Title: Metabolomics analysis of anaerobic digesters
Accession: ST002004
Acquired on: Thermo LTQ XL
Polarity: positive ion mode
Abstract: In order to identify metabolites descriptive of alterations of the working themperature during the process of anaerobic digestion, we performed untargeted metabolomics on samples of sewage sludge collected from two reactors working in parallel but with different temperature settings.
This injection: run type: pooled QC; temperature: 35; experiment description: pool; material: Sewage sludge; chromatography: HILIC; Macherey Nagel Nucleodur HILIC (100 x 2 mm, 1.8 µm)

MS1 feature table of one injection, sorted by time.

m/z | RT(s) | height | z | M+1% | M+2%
258.971 | 883 | 9.9e3 | - | - | -
303.068 | 883 | 9.3e3 | - | - | -
200.018 | 884 | 6.6e4 | - | - | -
298.994 | 884 | 2.7e4 | - | - | -
568.332 | 884 | 9.2e3 | - | - | -
200.945 | 884 | 8.9e3 | - | - | -
386.483 | 884 | 8.2e3 | - | - | -
199.039 | 885 | 4.3e5 | - | - | -
317.989 | 885 | 2.8e4 | - | - | -
150.094 | 885 | 1.5e4 | - | - | -
259.060 | 885 | 1.4e4 | - | - | -
326.067 | 885 | 1.1e4 | - | - | -
158.012 | 886 | 4.2e5 | - | - | -
166.106 | 886 | 2.0e5 | - | - | -
414.953 | 886 | 7.0e4 | - | - | -
217.049 | 886 | 6.9e4 | - | - | -
146.093 | 886 | 2.3e4 | - | - | -
164.080 | 886 | 1.7e4 | - | - | -
162.989 | 886 | 1.6e4 | - | - | -
256.964 | 887 | 2.8e5 | 1 | 6 | -
287.116 | 887 | 6.6e4 | - | - | -
81.520 | 887 | 2.2e4 | - | - | -
90.526 | 887 | 2.0e4 | - | - | -
197.955 | 887 | 1.8e4 | - | - | -
199.982 | 887 | 1.4e4 | - | - | -
153.090 | 887 | 1.4e4 | - | - | -
318.982 | 887 | 8.8e3 | - | - | -
201.026 | 888 | 3.0e5 | - | - | -
165.107 | 888 | 1.7e4 | - | - | -
200.009 | 888 | 1.6e4 | - | - | -
86.517 | 888 | 1.3e4 | - | - | -
164.098 | 888 | 1.2e4 | - | - | -
590.425 | 888 | 1.2e4 | - | - | -
139.990 | 888 | 1.6e4 | - | - | -
199.941 | 888 | 1.2e4 | - | - | -
415.957 | 888 | 8.6e3 | - | - | -
355.945 | 889 | 1.3e4 | - | - | -
256.946 | 889 | 1.2e4 | - | - | -
228.002 | 889 | 1.1e4 | - | - | -
98.975 | 890 | 4.3e4 | - | - | -
277.478 | 890 | 3.9e4 | - | - | -
77.071 | 891 | 2.9e4 | - | - | -
306.264 | 891 | 8.9e3 | - | - | -
239.106 | 891 | 8.7e3 | - | - | -
297.991 | 892 | 4.2e5 | - | - | -
200.042 | 893 | 2.6e4 | - | - | -
141.005 | 893 | 2.6e4 | - | - | -
572.942 | 893 | 2.0e4 | - | - | -
260.957 | 893 | 1.6e4 | - | - | -
199.180 | 893 | 8.4e3 | - | - | -
72.879 | 893 | 8.1e3 | - | - | -
159.015 | 894 | 1.8e4 | - | - | -
107.031 | 894 | 1.5e4 | - | - | -
166.114 | 894 | 1.4e4 | - | - | -
112.895 | 894 | 1.1e4 | - | - | -
182.031 | 895 | 4.5e4 | - | - | -
183.047 | 895 | 3.4e4 | - | - | -
358.012 | 895 | 3.2e4 | - | - | -
256.954 | 895 | 1.7e4 | - | - | -
330.897 | 895 | 1.4e4 | - | - | -
339.971 | 895 | 1.3e4 | - | - | -
298.492 | 895 | 9.4e3 | - | - | -
204.016 | 896 | 7.3e4 | - | - | -
377.007 | 896 | 5.0e4 | - | - | -
220.021 | 896 | 4.2e4 | - | - | -
202.027 | 896 | 3.0e4 | - | - | -
414.321 | 896 | 1.9e4 | - | - | -
158.988 | 896 | 1.6e4 | - | - | -
568.332 | 896 | 1.6e4 | - | - | -
191.022 | 896 | 1.5e4 | - | - | -
301.984 | 896 | 1.4e4 | - | - | -
268.103 | 896 | 9.4e3 | - | - | -
256.973 | 897 | 1.2e5 | - | - | -
354.941 | 897 | 1.1e5 | - | - | -
316.002 | 897 | 7.1e4 | - | - | -
320.978 | 897 | 1.9e4 | - | - | -
415.957 | 897 | 9.6e3 | - | - | -
318.990 | 897 | 8.9e3 | - | - | -
158.012 | 898 | 4.3e5 | - | - | -
260.044 | 898 | 1.8e5 | - | - | -
241.049 | 898 | 6.5e4 | - | - | -
218.996 | 898 | 3.2e4 | - | - | -
102.034 | 898 | 1.7e4 | - | - | -
197.960 | 898 | 1.1e4 | - | - | -
162.989 | 899 | 1.3e4 | - | - | -
278.054 | 899 | 8.9e3 | - | - | -
82.026 | 899 | 8.8e3 | - | - | -
306.996 | 899 | 8.7e3 | - | - | -
435.250 | 900 | 2.4e4 | - | - | -
139.991 | 900 | 1.5e4 | - | - | -
80.993 | 900 | 1.5e4 | - | - | -
201.020 | 900 | 1.5e4 | - | - | -
356.939 | 900 | 1.1e4 | - | - | -
96.921 | 900 | 1.0e4 | - | - | -
202.019 | 901 | 2.1e4 | - | - | -
330.337 | 901 | 9.9e3 | - | - | -
164.103 | 902 | 2.5e4 | - | - | -
168.123 | 902 | 1.2e4 | - | - | -
158.985 | 903 | 1.9e4 | - | - | -
391.284 | 903 | 1.3e4 | - | - | -
193.143 | 903 | 9.2e3 | - | - | -
165.109 | 903 | 2.7e5 | - | - | -
474.974 | 903 | 3.6e4 | - | - | -
208.558 | 903 | 1.4e4 | - | - | -
228.494 | 903 | 1.4e4 | - | - | -
512.930 | 903 | 1.3e4 | - | - | -
158.001 | 903 | 1.2e4 | - | - | -
411.321 | 903 | 1.1e4 | - | - | -
163.968 | 903 | 1.1e4 | - | - | -
218.974 | 903 | 9.8e3 | - | - | -
221.022 | 903 | 9.2e3 | - | - | -
98.975 | 904 | 5.9e4 | - | - | -
222.026 | 904 | 1.5e4 | - | - | -
194.617 | 904 | 9.4e3 | - | - | -
147.112 | 905 | 1.9e4 | - | - | -
496.956 | 905 | 1.5e4 | - | - | -
112.895 | 905 | 1.3e4 | - | - | -
200.019 | 906 | 3.7e4 | - | - | -
143.994 | 906 | 1.9e4 | - | - | -
177.007 | 906 | 1.6e4 | - | - | -
414.936 | 906 | 1.3e4 | - | - | -
524.306 | 906 | 1.1e4 | - | - | -
98.965 | 906 | 9.3e3 | - | - | -
166.113 | 907 | 1.4e4 | - | - | -
386.483 | 907 | 1.2e4 | - | - | -
164.123 | 907 | 8.9e3 | - | - | -
218.943 | 907 | 8.5e3 | - | - | -
277.104 | 907 | 8.4e3 | - | - | -
237.969 | 907 | 8.4e3 | - | - | -
287.117 | 908 | 7.2e4 | - | - | -
81.988 | 908 | 6.6e4 | - | - | -
77.071 | 908 | 2.2e4 | - | - | -
370.295 | 908 | 1.3e4 | - | - | -
257.977 | 908 | 1.1e4 | - | - | -
256.957 | 908 | 9.3e3 | - | - | -
268.103 | 908 | 9.1e3 | - | - | -
256.939 | 908 | 8.6e3 | - | - | -
90.526 | 909 | 2.2e4 | - | - | -
268.097 | 910 | 2.2e4 | - | - | -
200.013 | 911 | 1.9e4 | - | - | -
325.072 | 911 | 1.3e4 | - | - | -
258.971 | 911 | 1.2e4 | - | - | -
411.322 | 911 | 9.2e3 | - | - | -
164.106 | 912 | 6.3e4 | - | - | -
164.115 | 912 | 3.2e4 | - | - | -
452.918 | 912 | 1.1e4 | - | - | -
365.970 | 912 | 1.0e4 | - | - | -
287.116 | 913 | 5.7e4 | - | - | -
237.979 | 913 | 3.9e4 | - | - | -
198.950 | 913 | 2.7e4 | - | - | -
159.999 | 913 | 1.9e4 | - | - | -
273.947 | 913 | 9.3e3 | - | - | -
158.988 | 914 | 2.0e4 | - | - | -
114.091 | 914 | 1.4e4 | - | - | -
139.992 | 914 | 1.4e4 | - | - | -
204.141 | 914 | 1.2e4 | - | - | -
232.929 | 914 | 1.1e4 | - | - | -
72.879 | 914 | 1.1e4 | - | - | -
398.988 | 914 | 9.4e3 | - | - | -
200.042 | 916 | 2.2e4 | - | - | -
279.039 | 916 | 9.2e3 | - | - | -
165.109 | 917 | 2.0e5 | - | - | -
200.027 | 917 | 5.0e4 | - | - | -
200.018 | 917 | 4.8e4 | - | - | -
104.992 | 917 | 2.6e4 | - | - | -
200.015 | 917 | 2.4e4 | - | - | -
200.033 | 917 | 1.7e4 | - | - | -
355.945 | 917 | 1.5e4 | - | - | -
325.072 | 917 | 1.3e4 | - | - | -
258.971 | 917 | 1.2e4 | - | - | -
64.016 | 917 | 8.5e3 | - | - | -
242.087 | 918 | 1.7e4 | - | - | -
104.107 | 918 | 1.2e4 | - | - | -
155.154 | 918 | 1.1e4 | - | - | -
146.099 | 918 | 1.0e4 | - | - | -
81.988 | 919 | 5.4e4 | - | - | -
279.159 | 919 | 2.3e4 | - | - | -
146.093 | 919 | 1.9e4 | - | - | -
157.998 | 919 | 1.1e4 | - | - | -
480.279 | 919 | 1.0e4 | - | - | -
268.103 | 919 | 8.6e3 | - | - | -
200.030 | 920 | 2.4e4 | - | - | -
197.956 | 920 | 1.7e4 | - | - | -
164.103 | 921 | 2.1e4 | - | - | -
193.143 | 921 | 1.2e4 | - | - | -
164.120 | 921 | 1.2e4 | - | - | -
158.984 | 922 | 2.5e4 | - | - | -
207.159 | 922 | 1.4e4 | - | - | -
158.980 | 922 | 1.3e4 | - | - | -
102.033 | 922 | 1.2e4 | - | - | -
200.027 | 923 | 5.0e4 | - | - | -
98.975 | 923 | 3.5e4 | - | - | -
105.042 | 923 | 2.0e4 | - | - | -
208.557 | 923 | 9.7e3 | - | - | -
256.945 | 923 | 9.4e3 | - | - | -
414.934 | 923 | 9.2e3 | - | - | -
164.140 | 924 | 1.4e4 | - | - | -
200.064 | 924 | 1.0e4 | - | - | -
219.022 | 924 | 8.2e3 | - | - | -
130.159 | 925 | 7.8e4 | - | - | -
256.951 | 925 | 2.4e4 | - | - | -
104.107 | 925 | 2.2e4 | - | - | -
326.067 | 925 | 1.5e4 | - | - | -
164.080 | 925 | 1.5e4 | - | - | -
223.010 | 925 | 1.4e4 | - | - | -
243.287 | 925 | 1.4e4 | - | - | -
590.425 | 925 | 1.4e4 | - | - | -
221.022 | 925 | 1.2e4 | - | - | -
107.031 | 925 | 1.2e4 | - | - | -
202.056 | 925 | 1.1e4 | - | - | -
163.132 | 925 | 9.5e3 | - | - | -
146.094 | 926 | 2.7e4 | - | - | -
158.985 | 926 | 2.6e4 | - | - | -
268.097 | 926 | 2.6e4 | - | - | -
166.113 | 926 | 1.3e4 | - | - | -
568.332 | 926 | 1.2e4 | - | - | -
165.115 | 926 | 1.1e4 | - | - | -
177.007 | 927 | 1.5e4 | - | - | -
219.013 | 927 | 1.3e4 | - | - | -
480.280 | 927 | 9.4e3 | - | - | -
356.940 | 927 | 9.0e3 | - | - | -
163.968 | 927 | 1.1e4 | - | - | -
218.149 | 927 | 1.1e4 | - | - | -
157.997 | 927 | 1.0e4 | - | - | -
65.019 | 927 | 9.1e3 | - | - | -
101.071 | 928 | 5.2e4 | - | - | -
246.206 | 928 | 2.6e4 | - | - | -
287.117 | 929 | 6.3e4 | - | - | -
98.975 | 929 | 3.0e4 | - | - | -
158.000 | 930 | 1.2e4 | - | - | -
200.105 | 930 | 9.9e3 | - | - | -
411.322 | 930 | 9.2e3 | - | - | -
210.169 | 930 | 8.3e3 | - | - | -
164.106 | 931 | 6.1e4 | - | - | -
143.994 | 931 | 1.0e4 | - | - | -
309.099 | 931 | 9.9e3 | - | - | -
165.109 | 932 | 2.0e5 | - | - | -
59.061 | 932 | 1.7e4 | - | - | -
164.140 | 932 | 1.3e4 | - | - | -
330.336 | 932 | 1.1e4 | - | - | -
162.989 | 932 | 1.0e4 | - | - | -
257.977 | 932 | 9.6e3 | - | - | -
355.945 | 932 | 9.1e3 | - | - | -
378.321 | 932 | 8.2e3 | - | - | -
287.116 | 933 | 5.3e4 | - | - | -
151.096 | 933 | 1.3e4 | - | - | -
60.057 | 933 | 1.1e4 | - | - | -
255.989 | 934 | 2.9e4 | - | - | -
168.122 | 934 | 9.5e3 | - | - | -
218.974 | 934 | 9.7e3 | - | - | -
164.103 | 936 | 1.7e4 | - | - | -
90.526 | 937 | 1.9e4 | - | - | -
200.032 | 937 | 1.1e4 | - | - | -
61.047 | 938 | 1.9e4 | - | - | -
261.047 | 938 | 1.3e4 | - | - | -
512.929 | 938 | 9.5e3 | - | - | -
138.938 | 939 | 2.1e4 | - | - | -
158.980 | 939 | 1.2e4 | - | - | -
200.019 | 940 | 3.9e4 | - | - | -
455.347 | 940 | 1.9e4 | - | - | -
274.274 | 940 | 1.8e4 | - | - | -
96.921 | 940 | 1.4e4 | - | - | -
287.116 | 941 | 7.6e4 | - | - | -
200.014 | 941 | 1.9e4 | - | - | -
98.975 | 942 | 4.1e4 | - | - | -
325.068 | 942 | 1.0e4 | - | - | -
296.927 | 942 | 9.7e3 | - | - | -
523.302 | 942 | 3.6e4 | - | - | -
301.983 | 942 | 1.2e4 | - | - | -
165.109 | 943 | 1.7e5 | - | - | -
117.113 | 943 | 3.1e4 | - | - | -
200.042 | 943 | 2.0e4 | - | - | -
256.950 | 943 | 1.7e4 | - | - | -
139.991 | 943 | 1.4e4 | - | - | -
268.099 | 943 | 1.3e4 | - | - | -
181.981 | 943 | 8.6e3 | - | - | -
294.929 | 944 | 5.3e4 | - | - | -
391.284 | 944 | 1.5e4 | - | - | -
204.141 | 944 | 1.3e4 | - | - | -
157.998 | 944 | 1.3e4 | - | - | -
232.929 | 944 | 1.2e4 | - | - | -
164.107 | 945 | 5.5e4 | - | - | -
200.019 | 945 | 4.0e4 | - | - | -
64.016 | 945 | 1.1e4 | - | - | -
112.895 | 946 | 2.6e4 | - | - | -
306.264 | 946 | 1.1e4 | - | - | -
158.986 | 948 | 2.4e4 | - | - | -
325.073 | 948 | 1.9e4 | - | - | -
222.026 | 948 | 1.3e4 | - | - | -
320.978 | 948 | 1.3e4 | - | - | -
258.971 | 948 | 9.0e3 | - | - | -
118.086 | 949 | 2.9e4 | - | - | -
172.907 | 949 | 1.1e4 | - | - | -
257.977 | 949 | 9.2e3 | - | - | -
146.099 | 950 | 1.1e4 | - | - | -
496.956 | 950 | 9.6e3 | - | - | -
98.975 | 950 | 4.0e4 | - | - | -
138.938 | 950 | 2.5e4 | - | - | -
256.939 | 950 | 1.4e4 | - | - | -
81.520 | 950 | 1.2e4 | - | - | -
204.141 | 950 | 1.2e4 | - | - | -
143.994 | 950 | 1.1e4 | - | - | -
568.332 | 950 | 9.8e3 | - | - | -
512.930 | 950 | 9.3e3 | - | - | -
88.075 | 951 | 8.2e4 | - | - | -
96.921 | 951 | 1.4e4 | - | - | -
166.113 | 951 | 1.4e4 | - | - | -
524.306 | 951 | 1.2e4 | - | - | -
307.488 | 952 | 2.2e4 | - | - | -
455.347 | 952 | 1.2e4 | - | - | -
572.943 | 952 | 1.0e4 | - | - | -
167.963 | 952 | 9.9e3 | - | - | -
90.525 | 953 | 1.3e4 | - | - | -
114.892 | 953 | 1.2e4 | - | - | -
257.967 | 953 | 1.1e4 | - | - | -
479.276 | 954 | 4.5e4 | - | - | -
77.071 | 954 | 2.7e4 | - | - | -
200.014 | 954 | 1.5e4 | - | - | -
200.032 | 954 | 1.4e4 | - | - | -
274.273 | 954 | 1.2e4 | - | - | -
185.021 | 954 | 1.0e4 | - | - | -
267.172 | 954 | 9.3e3 | - | - | -
287.116 | 955 | 5.6e4 | - | - | -
118.086 | 956 | 2.9e4 | - | - | -
164.113 | 957 | 5.1e4 | - | - | -
200.019 | 957 | 3.9e4 | - | - | -
164.116 | 957 | 2.3e4 | - | - | -
168.122 | 957 | 1.2e4 | - | - | -
164.099 | 958 | 1.5e4 | - | - | -
166.114 | 958 | 1.5e4 | - | - | -
436.944 | 958 | 1.2e4 | - | - | -
72.879 | 958 | 1.0e4 | - | - | -
199.180 | 958 | 9.7e3 | - | - | -
330.336 | 958 | 1.2e4 | - | - | -
200.036 | 958 | 9.8e3 | - | - | -
163.132 | 959 | 1.1e4 | - | - | -
200.009 | 959 | 9.9e3 | - | - | -
261.047 | 959 | 8.1e3 | - | - | -
364.091 | 960 | 1.5e4 | - | - | -
98.974 | 960 | 1.4e4 | - | - | -
66.149 | 960 | 1.2e4 | - | - | -
90.525 | 960 | 1.2e4 | - | - | -
201.020 | 960 | 1.0e4 | - | - | -
305.157 | 960 | 9.5e3 | - | - | -
117.113 | 961 | 2.5e4 | - | - | -
183.061 | 961 | 1.6e4 | - | - | -
164.140 | 961 | 1.3e4 | - | - | -
59.067 | 961 | 1.0e4 | - | - | -
480.279 | 962 | 1.1e4 | - | - | -
218.943 | 962 | 8.5e3 | - | - | -
164.107 | 963 | 4.4e4 | - | - | -
213.934 | 964 | 1.8e4 | - | - | -
98.975 | 965 | 3.5e4 | - | - | -
277.477 | 965 | 9.9e3 | - | - | -
242.284 | 966 | 6.1e4 | - | - | -
287.116 | 966 | 5.5e4 | - | - | -
176.139 | 966 | 3.2e4 | - | - | -
232.929 | 966 | 1.2e4 | - | - | -
122.964 | 966 | 9.4e3 | - | - | -
199.941 | 966 | 9.4e3 | - | - | -
178.125 | 966 | 2.7e4 | - | - | -
436.252 | 966 | 1.1e4 | - | - | -
242.087 | 966 | 1.1e4 | - | - | -
159.015 | 966 | 9.9e3 | - | - | -
330.897 | 967 | 1.2e4 | - | - | -
165.965 | 967 | 9.0e3 | - | - | -
185.021 | 967 | 8.3e3 | - | - | -
200.063 | 967 | 8.3e3 | - | - | -
256.952 | 968 | 1.4e4 | - | - | -
370.295 | 968 | 1.2e4 | - | - | -
114.091 | 968 | 1.2e4 | - | - | -
301.984 | 968 | 9.3e3 | - | - | -
287.116 | 969 | 7.3e4 | - | - | -
200.019 | 969 | 3.6e4 | - | - | -
496.956 | 969 | 8.4e3 | - | - | -
158.988 | 970 | 1.1e4 | - | - | -
223.010 | 970 | 1.1e4 | - | - | -
200.031 | 970 | 1.0e4 | - | - | -
112.895 | 971 | 2.4e4 | - | - | -
177.007 | 971 | 1.1e4 | - | - | -
143.994 | 971 | 1.0e4 | - | - | -
282.013 | 971 | 9.4e3 | - | - | -
436.945 | 971 | 8.9e3 | - | - | -
104.107 | 972 | 2.0e4 | - | - | -
268.102 | 972 | 1.1e4 | - | - | -
139.991 | 972 | 1.1e4 | - | - | -
118.086 | 973 | 3.4e4 | - | - | -
153.090 | 973 | 1.9e4 | - | - | -
568.331 | 974 | 1.1e4 | - | - | -
296.927 | 974 | 8.2e3 | - | - | -
307.488 | 974 | 1.4e4 | - | - | -
155.154 | 974 | 1.3e4 | - | - | -
480.279 | 974 | 9.7e3 | - | - | -
77.071 | 975 | 2.4e4 | - | - | -
96.922 | 975 | 1.6e4 | - | - | -
257.968 | 975 | 1.2e4 | - | - | -
112.896 | 976 | 2.1e4 | - | - | -
104.107 | 976 | 1.6e4 | - | - | -
181.980 | 976 | 1.1e4 | - | - | -
177.007 | 977 | 8.9e3 | - | - | -
